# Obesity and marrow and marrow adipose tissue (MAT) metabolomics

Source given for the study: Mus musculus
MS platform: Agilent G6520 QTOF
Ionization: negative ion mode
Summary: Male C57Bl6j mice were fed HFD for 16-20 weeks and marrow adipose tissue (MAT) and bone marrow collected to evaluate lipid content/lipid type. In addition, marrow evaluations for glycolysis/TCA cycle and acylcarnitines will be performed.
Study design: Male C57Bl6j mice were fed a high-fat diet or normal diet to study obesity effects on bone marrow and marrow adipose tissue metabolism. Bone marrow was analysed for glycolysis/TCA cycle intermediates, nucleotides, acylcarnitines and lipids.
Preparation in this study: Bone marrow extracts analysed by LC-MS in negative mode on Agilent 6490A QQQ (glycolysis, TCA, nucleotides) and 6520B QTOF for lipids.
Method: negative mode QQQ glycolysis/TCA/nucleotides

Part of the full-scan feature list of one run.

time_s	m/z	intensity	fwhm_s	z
96	816.562	1.1e4	9	-
96	818.557	7.0e3	9	-
100	409.237	2.7e4	34	1
100	584.365	1.1e4	33	-
100	437.268	9.9e3	33	-
108	556.323	6.7e4	33	1
109	554.344	1.8e5	24	1
109	530.303	1.4e5	19	-
109	580.355	3.5e4	24	1
109	480.311	1.7e4	33	1
113	582.377	4.6e4	23	1
114	578.345	4.7e4	24	1
114	761.583	2.9e4	10	1
114	602.345	1.2e4	23	1
114	864.578	9.8e3	10	1
115	816.575	9.8e4	10	1
115	844.605	4.1e4	10	1
115	840.576	3.9e4	10	1
115	842.586	3.0e4	11	1
115	868.607	1.7e4	10	1
115	866.591	1.0e4	10	1
115	616.474	1.0e4	15	1
115	742.542	8.3e3	14	1
115	870.620	7.3e3	10	-
117	697.484	1.1e4	14	-
117	756.551	8.8e3	14	1
117	536.506	8.2e3	10	1
118	461.365	2.1e4	12	1
118	698.538	8.4e3	11	-
118	699.514	8.4e3	12	-
118	445.369	7.0e3	12	1
119	281.249	2.6e4	13	1
119	279.233	2.0e4	12	1
119	283.265	1.4e4	18	1
119	572.483	1.4e4	16	1
119	59.014	8.6e3	19	-
119	646.616	6.8e3	11	1
119	336.328	6.8e3	14	1
120	255.233	2.0e4	18	1
120	684.604	1.4e4	23	1
120	429.375	1.3e4	13	1
120	682.593	1.2e4	23	1
120	648.630	6.9e3	11	1
121	435.252	1.3e4	33	1
121	656.575	9.2e3	22	1
124	566.350	1.0e4	16	1
125	433.238	1.0e4	33	1
125	504.309	7.3e3	25	-
127	223.082	1.5e4	19	1
128	163.061	3.0e4	17	1
128	112.052	2.8e4	13	-
128	113.026	9.3e3	15	-
129	179.057	7.1e3	20	-
134	201.036	1.3e4	12	1
135	215.033	6.2e5	10	1
135	279.040	6.6e4	10	1
135	199.038	3.9e4	12	-
135	281.043	2.7e4	10	1
135	397.179	2.1e4	10	1
135	197.068	6.7e3	13	1
136	243.063	1.5e4	10	1
136	233.155	6.9e3	7	1
137	621.322	9.3e3	9	1
138	248.973	2.2e4	11	1
140	530.304	3.7e5	5	1
140	558.332	1.1e5	5	1
140	792.537	7.8e4	4	1
140	820.563	3.4e4	4	1
140	264.161	2.0e4	5	1
140	819.554	1.6e4	4	-
141	737.537	2.5e4	7	-
142	554.346	4.0e5	4	1
142	748.531	2.7e5	4	1
142	750.546	2.5e5	4	1
142	722.516	2.2e5	4	1
142	766.542	1.8e5	4	1
142	746.516	1.3e5	4	1
142	578.346	1.2e5	4	1
142	742.541	1.2e5	4	1
142	764.527	1.2e5	4	1
142	738.513	1.2e5	3	1
142	762.515	1.1e5	4	1
142	582.377	9.4e4	4	1
142	724.529	8.8e4	4	1
142	740.526	8.6e4	4	1
142	580.355	8.3e4	5	1
142	774.546	7.6e4	4	1
142	714.511	6.7e4	4	1
142	790.542	6.4e4	3	1
142	726.546	6.1e4	4	1
142	698.516	5.1e4	4	1
142	772.531	5.0e4	4	1
142	776.558	3.9e4	4	1
142	498.932	3.0e4	5	1
142	602.346	2.7e4	4	1
142	736.524	2.6e4	4	-
142	716.524	2.6e4	4	1
142	788.530	2.5e4	4	1
142	761.581	2.2e4	4	-
142	700.528	2.0e4	4	1
